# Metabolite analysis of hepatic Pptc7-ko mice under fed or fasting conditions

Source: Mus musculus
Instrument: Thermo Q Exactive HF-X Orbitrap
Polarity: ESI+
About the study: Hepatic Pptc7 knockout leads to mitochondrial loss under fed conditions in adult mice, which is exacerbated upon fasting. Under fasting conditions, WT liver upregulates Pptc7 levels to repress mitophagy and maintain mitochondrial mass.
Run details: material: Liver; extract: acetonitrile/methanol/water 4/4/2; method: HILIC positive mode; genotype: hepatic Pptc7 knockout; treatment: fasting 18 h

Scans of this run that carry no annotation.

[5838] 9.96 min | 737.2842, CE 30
m_z: [261.088,302.114]
height: [100,3]

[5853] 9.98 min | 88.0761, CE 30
m_z: [68.050,70.066,88.076]
height: [3,100,79]

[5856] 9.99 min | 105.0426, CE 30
m_z: [58.066,59.069,60.081,61.085,70.066,88.076]
height: [9,15,76,100,4,7]

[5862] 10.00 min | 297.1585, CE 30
m_z: [59.061,239.106]
height: [100,38]

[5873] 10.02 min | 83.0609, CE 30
m_z: [56.050,83.061]
height: [4,100]

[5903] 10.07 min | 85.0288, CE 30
m_z: [57.034,85.029]
height: [11,100]

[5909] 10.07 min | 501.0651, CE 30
m_z: [126.022,251.036]
height: [100,21]

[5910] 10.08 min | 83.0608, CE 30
m_z: [55.055,56.050,77.095,83.061]
height: [1,4,1,100]

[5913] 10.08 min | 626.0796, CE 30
m_z: [126.022,251.036]
height: [89,100]

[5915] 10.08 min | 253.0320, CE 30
m_z: [108.012,110.007,126.022,127.025,128.018,128.026]
height: [3,3,100,1,90,12]

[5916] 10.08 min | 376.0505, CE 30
m_z: [126.022,251.036]
height: [100,1]

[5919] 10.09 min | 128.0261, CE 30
m_z: [108.011,110.007,110.991,128.026]
height: [5,100,4,27]

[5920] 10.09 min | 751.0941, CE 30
m_z: [126.022,251.036,376.051,501.065]
height: [36,100,5,1]

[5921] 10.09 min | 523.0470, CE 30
m_z: [148.004,189.030,273.018,291.016]
height: [100,1,8,1]

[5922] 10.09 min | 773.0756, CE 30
m_z: [148.004,273.018,398.033]
height: [48,100,38]

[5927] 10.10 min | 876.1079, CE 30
m_z: [126.022,251.036,376.051,501.065]
height: [22,100,16,4]

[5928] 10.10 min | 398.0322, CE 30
m_z: [148.004,189.030,273.005,291.016,314.032]
height: [100,2,2,4,2]

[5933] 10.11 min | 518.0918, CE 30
m_z: [86.097,104.107,126.022,146.981,251.036,313.273,459.247]
height: [2,8,100,4,79,3,12]

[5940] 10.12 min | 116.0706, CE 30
m_z: [70.066,116.071]
height: [100,27]

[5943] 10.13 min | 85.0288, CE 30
m_z: [57.034,85.029]
height: [11,100]

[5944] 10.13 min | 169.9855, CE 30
m_z: [91.898,94.873,110.007,111.011,126.937,128.018,128.026,129.021,169.986]
height: [1,1,1,1,1,12,2,14,100]

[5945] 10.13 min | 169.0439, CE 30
m_z: [110.007,127.025,128.018]
height: [9,1,100]

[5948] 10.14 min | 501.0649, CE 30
m_z: [126.022,251.036]
height: [100,23]

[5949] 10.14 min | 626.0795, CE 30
m_z: [126.022,251.036]
height: [93,100]

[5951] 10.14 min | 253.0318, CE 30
m_z: [108.012,110.007,126.022,127.025,128.018,128.026]
height: [3,3,100,1,90,12]

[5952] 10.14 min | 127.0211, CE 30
m_z: [66.068,81.045,88.023,108.012,109.011,109.015,109.995,109.999,110.007,127.021]
height: [1,3,2,3,25,100,2,4,3,51]

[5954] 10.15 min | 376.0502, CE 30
m_z: [126.022,251.036]
height: [100,1]

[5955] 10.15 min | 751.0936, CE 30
m_z: [126.022,251.036,376.051,501.064]
height: [36,100,5,1]

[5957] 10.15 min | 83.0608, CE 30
m_z: [56.050,60.006,74.930,76.087,83.061]
height: [4,1,1,1,100]

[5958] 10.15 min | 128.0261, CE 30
m_z: [108.012,110.007,110.991,128.026]
height: [5,100,4,26]

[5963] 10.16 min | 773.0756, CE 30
m_z: [148.004,273.018,398.033]
height: [50,100,35]

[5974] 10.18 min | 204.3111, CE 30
m_z: [60.081,85.029,144.102,145.049]
height: [18,100,5,26]

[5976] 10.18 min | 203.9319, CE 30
m_z: [60.081,85.029,144.102,145.049]
height: [19,100,4,25]

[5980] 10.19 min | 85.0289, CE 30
m_z: [57.034,85.029]
height: [12,100]

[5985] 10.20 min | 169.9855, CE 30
m_z: [86.060,111.092,169.986]
height: [1,1,100]

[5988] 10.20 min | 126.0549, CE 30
m_z: [86.864,96.924,108.012,108.948,108.996]
height: [1,1,100,1,4]

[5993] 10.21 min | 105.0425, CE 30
m_z: [58.066,59.069,60.081,61.085]
height: [7,13,73,100]

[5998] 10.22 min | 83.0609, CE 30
m_z: [56.050,83.061]
height: [4,100]

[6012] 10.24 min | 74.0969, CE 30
m_z: [56.050,57.034,57.045,58.066,59.074,74.097]
height: [7,3,1,2,1,100]

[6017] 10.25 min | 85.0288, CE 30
m_z: [57.034,68.050,85.029]
height: [12,1,100]

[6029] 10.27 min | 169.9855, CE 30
m_z: [111.092,129.066,169.986]
height: [2,1,100]

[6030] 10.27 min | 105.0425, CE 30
m_z: [58.066,59.069,60.081,61.085]
height: [6,11,73,100]

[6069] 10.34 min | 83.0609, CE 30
m_z: [56.050,83.061]
height: [2,100]

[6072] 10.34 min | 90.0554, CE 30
m_z: [56.050,58.066,70.066,71.085,71.087,72.081,73.089,85.891,90.055]
height: [2,10,9,2,3,100,3,3,75]

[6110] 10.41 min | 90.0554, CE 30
m_z: [58.976,72.081,90.055]
height: [4,57,100]

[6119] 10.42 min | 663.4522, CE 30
m_z: [57.071,383.140,439.203,495.265,551.328]
height: [2,6,37,100,16]

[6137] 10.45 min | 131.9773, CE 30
m_z: [87.056,90.055,114.066,115.050]
height: [4,100,3,2]

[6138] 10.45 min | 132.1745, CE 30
m_z: [86.072,87.056,90.055,114.066,115.050]
height: [1,4,100,3,1]

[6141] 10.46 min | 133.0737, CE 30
m_z: [87.056,87.075,88.059,90.055,91.059,115.070,116.054,133.074]
height: [2,1,4,58,100,3,2,24]

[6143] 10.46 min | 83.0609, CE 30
m_z: [55.030,55.055,55.915,56.050,83.061]
height: [1,1,1,4,100]

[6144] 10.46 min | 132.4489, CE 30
m_z: [87.056,90.055,91.059,114.066,115.050]
height: [5,100,4,3,2]

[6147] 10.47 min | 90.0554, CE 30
m_z: [58.066,72.081,90.055]
height: [8,23,100]

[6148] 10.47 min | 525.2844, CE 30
m_z: [132.077,263.146]
height: [100,2]

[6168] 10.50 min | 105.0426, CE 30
m_z: [58.066,59.069,60.081,61.085]
height: [8,10,68,100]

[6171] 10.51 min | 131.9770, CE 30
m_z: [87.056,90.055,114.066,115.050]
height: [3,100,3,2]

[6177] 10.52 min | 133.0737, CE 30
m_z: [87.056,88.059,90.055,91.059,115.070,116.054,133.074]
height: [3,2,52,100,4,2,21]

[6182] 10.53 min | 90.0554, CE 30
m_z: [58.066,70.066,72.081,73.089,74.890,90.055]
height: [15,5,100,5,2,67]

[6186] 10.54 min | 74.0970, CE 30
m_z: [56.050,57.034,57.045,58.066,59.074,70.066,74.097]
height: [14,6,3,1,1,1,100]

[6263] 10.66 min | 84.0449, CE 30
m_z: [53.003,56.050,67.990,84.045]
height: [1,40,1,100]

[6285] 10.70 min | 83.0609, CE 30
m_z: [54.034,55.030,55.055,56.050,64.064,83.061]
height: [1,1,1,13,1,100]

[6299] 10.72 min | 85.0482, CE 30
m_z: [53.003,54.006,56.050,57.054,85.048]
height: [1,1,10,31,100]

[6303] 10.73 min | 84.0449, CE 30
m_z: [53.003,56.050,67.990,84.045]
height: [1,41,1,100]

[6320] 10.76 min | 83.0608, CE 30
m_z: [54.034,56.050,66.034,83.061]
height: [1,33,3,100]

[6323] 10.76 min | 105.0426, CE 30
m_z: [58.066,59.063,59.069,60.081,61.085,103.054]
height: [7,4,12,61,100,4]

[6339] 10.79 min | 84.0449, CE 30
m_z: [53.003,56.050,57.054,67.990,84.045]
height: [1,36,1,1,100]

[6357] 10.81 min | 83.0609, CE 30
m_z: [54.034,55.030,56.050,66.034,83.061]
height: [1,1,21,2,100]

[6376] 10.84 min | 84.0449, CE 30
m_z: [53.003,56.050,84.045]
height: [1,40,100]

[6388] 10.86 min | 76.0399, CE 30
m_z: [55.438,58.066,58.389,58.996,59.074,63.236,65.506,67.133,71.594,76.040]
height: [2,64,1,6,37,2,1,1,1,100]

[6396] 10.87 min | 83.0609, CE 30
m_z: [56.050,83.061]
height: [7,100]

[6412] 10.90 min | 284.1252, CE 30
m_z: [84.081,112.112,130.123,284.125]
height: [1,100,11,4]

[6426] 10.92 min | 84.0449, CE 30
m_z: [53.003,56.050,67.990,84.045]
height: [1,43,1,100]

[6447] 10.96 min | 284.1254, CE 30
m_z: [84.081,112.112,130.123,284.125]
height: [1,100,9,4]

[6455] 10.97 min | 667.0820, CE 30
m_z: [97.029,136.062,348.070]
height: [1,100,23]

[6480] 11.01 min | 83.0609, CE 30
m_z: [54.034,55.030,55.055,56.050,83.061]
height: [1,1,1,6,100]

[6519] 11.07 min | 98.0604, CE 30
m_z: [55.019,55.055,70.066,98.060]
height: [100,4,28,44]

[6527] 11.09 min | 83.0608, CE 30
m_z: [56.050,62.938,83.061]
height: [6,1,100]

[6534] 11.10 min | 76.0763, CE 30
m_z: [58.066,59.074,76.076]
height: [91,100,50]

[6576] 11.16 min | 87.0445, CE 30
m_z: [69.034,70.066,87.045]
height: [1,1,100]

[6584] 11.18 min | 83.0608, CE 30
m_z: [55.030,55.055,56.050,68.046,83.061]
height: [1,1,6,2,100]

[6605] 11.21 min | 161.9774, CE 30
m_z: [60.081,85.029,102.092,103.039]
height: [72,12,20,100]

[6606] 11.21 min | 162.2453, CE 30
m_z: [60.081,85.029,102.092,103.039]
height: [65,13,22,100]

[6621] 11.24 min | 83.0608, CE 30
m_z: [56.050,83.061]
height: [5,100]

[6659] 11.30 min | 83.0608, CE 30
m_z: [56.050,66.035,67.990,83.061]
height: [6,1,1,100]

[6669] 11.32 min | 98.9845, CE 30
m_z: [80.974,98.985]
height: [1,100]

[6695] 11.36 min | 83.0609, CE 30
m_z: [54.034,55.030,55.055,56.050,83.061]
height: [1,1,1,7,100]

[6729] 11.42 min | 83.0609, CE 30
m_z: [55.030,55.055,56.050,83.061]
height: [1,2,6,100]

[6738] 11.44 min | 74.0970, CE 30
m_z: [56.050,57.034,57.045,70.066,74.097]
height: [9,4,1,1,100]

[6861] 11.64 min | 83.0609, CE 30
m_z: [56.050,83.061]
height: [5,100]

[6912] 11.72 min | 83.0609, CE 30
m_z: [54.035,56.050,83.061]
height: [1,5,100]

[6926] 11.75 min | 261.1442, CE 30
m_z: [215.139,261.144]
height: [11,100]

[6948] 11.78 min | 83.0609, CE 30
m_z: [54.034,55.030,55.055,56.050,83.061]
height: [1,1,1,6,100]
